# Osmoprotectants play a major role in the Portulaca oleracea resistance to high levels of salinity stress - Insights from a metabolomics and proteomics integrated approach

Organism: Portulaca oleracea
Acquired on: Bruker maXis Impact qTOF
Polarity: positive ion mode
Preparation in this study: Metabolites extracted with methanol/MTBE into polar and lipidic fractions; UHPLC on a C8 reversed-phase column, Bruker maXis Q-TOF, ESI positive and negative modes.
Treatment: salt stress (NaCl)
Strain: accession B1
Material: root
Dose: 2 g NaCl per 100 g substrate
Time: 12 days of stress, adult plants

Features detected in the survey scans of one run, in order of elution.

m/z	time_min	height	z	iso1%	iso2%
362.9	11.90	1.4e3	-	-	-
453.5	11.90	1.1e3	-	-	-
894.3	11.90	9.0e2	-	-	-
1013.2	11.90	8.6e2	-	-	-
473.8	11.91	9.4e2	-	-	-
368.9	11.91	8.4e2	-	-	-
758.9	11.93	1.1e3	-	-	-
522.6	11.94	9.0e2	-	-	-
388.2	11.95	9.8e2	-	-	-
855.6	11.96	9.5e2	-	-	-
327.2	11.97	1.7e3	-	-	-
778.2	11.97	1.3e3	-	-	-
836.3	11.97	8.6e2	-	-	-
923.0	11.98	1.1e3	-	-	-
513.8	11.99	9.2e2	-	-	-
873.6	12.00	1.8e3	-	-	-
523.9	12.00	9.7e2	-	-	-
642.5	12.00	9.2e2	-	-	-
489.8	12.00	8.5e2	-	-	-
719.9	12.00	1.2e3	-	-	-
307.2	12.01	2.5e3	-	-	-
297.9	12.01	8.6e2	-	-	-
648.5	12.02	8.8e2	-	-	-
758.2	12.02	8.5e2	-	-	-
797.9	12.03	9.0e2	-	-	-
301.0	12.04	1.0e3	-	-	-
438.4	12.04	8.2e2	-	-	-
700.5	12.05	9.9e2	-	-	-
329.2	12.05	2.0e3	-	-	-
637.5	12.05	9.2e2	-	-	-
816.9	12.06	9.9e2	-	-	-
926.2	12.06	8.6e2	-	-	-
362.9	12.07	1.5e3	-	-	-
430.9	12.07	9.2e2	-	-	-
864.7	12.08	9.4e2	-	-	-
615.5	12.10	2.0e3	-	-	-
626.6	12.10	1.4e3	-	-	-
868.1	12.10	1.1e3	-	-	-
637.5	12.10	9.0e2	-	-	-
954.7	12.11	1.1e3	-	-	-
631.5	12.11	9.2e2	-	-	-
623.0	12.12	8.8e2	-	-	-
653.5	12.14	8.9e2	-	-	-
758.9	12.14	8.8e2	-	-	-
359.3	12.15	1.0e3	-	-	-
616.5	12.17	1.1e3	-	-	-
430.9	12.17	1.1e3	-	-	-
294.9	12.18	2.5e3	-	-	-
433.3	12.18	9.8e2	-	-	-
654.4	12.18	9.0e2	-	-	-
550.6	12.18	9.0e2	-	-	-
797.6	12.19	9.5e2	-	-	-
353.3	12.19	9.1e2	-	-	-
637.5	12.19	9.0e2	-	-	-
377.3	12.20	9.6e2	-	-	-
489.8	12.20	9.2e2	-	-	-
875.0	12.21	9.0e2	-	-	-
816.9	12.21	8.4e2	-	-	-
486.3	12.23	1.1e3	-	-	-
838.6	12.23	9.7e2	-	-	-
397.3	12.23	8.6e2	-	-	-
285.0	12.24	1.9e3	-	-	-
473.8	12.24	8.7e2	-	-	-
430.9	12.25	8.6e2	-	-	-
482.4	12.25	1.1e3	-	-	-
739.5	12.25	9.8e2	-	-	-
388.2	12.25	9.2e2	-	-	-
856.0	12.25	8.8e2	-	-	-
362.9	12.26	1.3e3	-	-	-
642.8	12.26	8.8e2	-	-	-
294.9	12.27	2.5e3	-	-	-
307.2	12.29	2.2e3	-	-	-
301.1	12.29	1.4e3	-	-	-
377.3	12.30	9.2e2	-	-	-
297.9	12.31	9.4e2	-	-	-
817.3	12.31	8.6e2	-	-	-
362.9	12.32	1.3e3	-	-	-
722.5	12.33	1.0e3	-	-	-
723.0	12.33	8.8e2	-	-	-
797.6	12.35	9.5e2	-	-	-
430.9	12.36	1.0e3	-	-	-
758.6	12.36	8.8e2	-	-	-
489.8	12.37	1.4e3	-	-	-
453.8	12.37	1.1e3	-	-	-
984.2	12.38	8.8e2	-	-	-
307.2	12.39	2.3e3	-	-	-
809.6	12.40	1.1e3	-	-	-
781.1	12.40	1.0e3	-	-	-
297.9	12.40	9.8e2	-	-	-
836.6	12.40	9.0e2	-	-	-
310.9	12.41	1.8e3	-	-	-
758.9	12.41	9.8e2	-	-	-
486.3	12.42	9.6e2	-	-	-
362.9	12.43	1.3e3	-	-	-
925.7	12.43	1.1e3	-	-	-
388.2	12.43	9.1e2	-	-	-
780.6	12.43	8.5e2	-	-	-
473.8	12.45	8.7e2	-	-	-
327.2	12.45	1.5e3	-	-	-
489.8	12.47	9.6e2	-	-	-
307.2	12.48	1.9e3	-	-	-
362.9	12.48	1.3e3	-	-	-
438.4	12.49	8.6e2	-	-	-
700.8	12.50	1.1e3	-	-	-
701.2	12.50	9.6e2	-	-	-
897.1	12.50	9.0e2	-	-	-
835.9	12.50	8.4e2	-	-	-
720.2	12.51	8.5e2	-	-	-
307.2	12.52	2.2e3	-	-	-
301.1	12.52	1.3e3	-	-	-
979.8	12.52	8.6e2	-	-	-
397.3	12.53	9.0e2	-	-	-
855.6	12.54	9.7e2	-	-	-
797.6	12.54	8.8e2	-	-	-
327.2	12.55	1.6e3	-	-	-
890.7	12.56	1.5e3	1	75	-
549.4	12.56	9.9e2	-	-	-
912.7	12.56	9.4e2	1	89	-
839.1	12.56	8.4e2	-	-	-
362.9	12.59	1.2e3	-	-	-
307.2	12.60	2.2e3	-	-	-
911.7	12.60	1.4e3	-	-	-
955.2	12.60	8.4e2	-	-	-
344.2	12.60	1.2e3	-	-	-
583.5	12.60	8.3e2	-	-	-
327.2	12.61	1.5e3	-	-	-
865.7	12.61	1.1e3	-	-	-
297.9	12.61	8.6e2	-	-	-
882.7	12.62	1.2e3	-	-	-
301.1	12.63	1.1e3	-	-	-
294.9	12.65	2.4e3	-	-	-
904.7	12.65	9.3e2	-	-	-
388.2	12.65	9.1e2	-	-	-
293.2	12.66	1.4e3	-	-	-
431.2	12.67	8.2e2	-	-	-
751.5	12.67	8.2e2	-	-	-
700.8	12.68	1.0e3	-	-	-
758.9	12.69	1.2e3	-	-	-
868.1	12.70	1.2e3	-	-	-
874.9	12.70	9.2e2	-	-	-
623.5	12.70	9.1e2	-	-	-
354.3	12.70	8.7e2	-	-	-
523.9	12.70	9.2e2	-	-	-
307.2	12.71	2.6e3	-	-	-
301.1	12.71	1.6e3	-	-	-
378.9	12.71	9.6e2	-	-	-
1013.2	12.72	1.1e3	-	-	-
482.4	12.72	9.2e2	-	-	-
698.7	12.72	8.4e2	-	-	-
778.2	12.72	8.4e2	-	-	-
430.9	12.73	1.3e3	-	-	-
903.7	12.73	1.3e3	-	-	-
719.6	12.73	1.2e3	-	-	-
388.2	12.73	9.1e2	-	-	-
362.9	12.74	1.5e3	-	-	-
780.6	12.74	1.1e3	-	-	-
381.3	12.75	1.8e3	-	-	-
983.7	12.75	9.6e2	-	-	-
297.9	12.75	1.1e3	-	-	-
882.7	12.76	1.1e3	-	-	-
297.2	12.77	8.4e2	-	-	-
362.9	12.78	9.6e2	-	-	-
301.1	12.79	1.1e3	-	-	-
739.2	12.79	8.3e2	-	-	-
875.3	12.79	9.8e2	-	-	-
372.9	12.79	8.8e2	-	-	-
433.3	12.79	8.4e2	-	-	-
896.6	12.80	1.2e3	-	-	-
719.8	12.80	9.5e2	-	-	-
430.9	12.81	8.3e2	-	-	-
1013.2	12.82	9.1e2	-	-	-
526.4	12.82	8.3e2	-	-	-
797.9	12.82	8.2e2	-	-	-
307.1	12.83	1.9e3	-	-	-
339.3	12.83	1.2e3	-	-	-
388.2	12.83	8.6e2	-	-	-
777.9	12.84	8.3e2	-	-	-
486.3	12.84	9.0e2	-	-	-
294.9	12.86	2.5e3	-	-	-
344.2	12.86	1.1e3	-	-	-
816.9	12.86	9.5e2	-	-	-
473.8	12.88	1.2e3	-	-	-
307.2	12.89	2.5e3	-	-	-
301.1	12.89	1.4e3	-	-	-
720.2	12.89	9.1e2	-	-	-
341.3	12.89	8.4e2	-	-	-
327.2	12.89	1.7e3	-	-	-
452.4	12.89	9.5e2	-	-	-
751.5	12.89	8.4e2	-	-	-
362.9	12.91	1.8e3	-	-	-
897.1	12.91	9.2e2	-	-	-
758.2	12.91	8.8e2	-	-	-
523.9	12.92	1.1e3	-	-	-
368.4	12.92	1.0e3	-	-	-
836.3	12.92	9.2e2	-	-	-
522.6	12.92	8.2e2	-	-	-
285.0	12.94	1.7e3	-	-	-
550.6	12.94	9.9e2	-	-	-
925.7	12.94	9.4e2	1	69	-
836.6	12.96	1.1e3	-	-	-
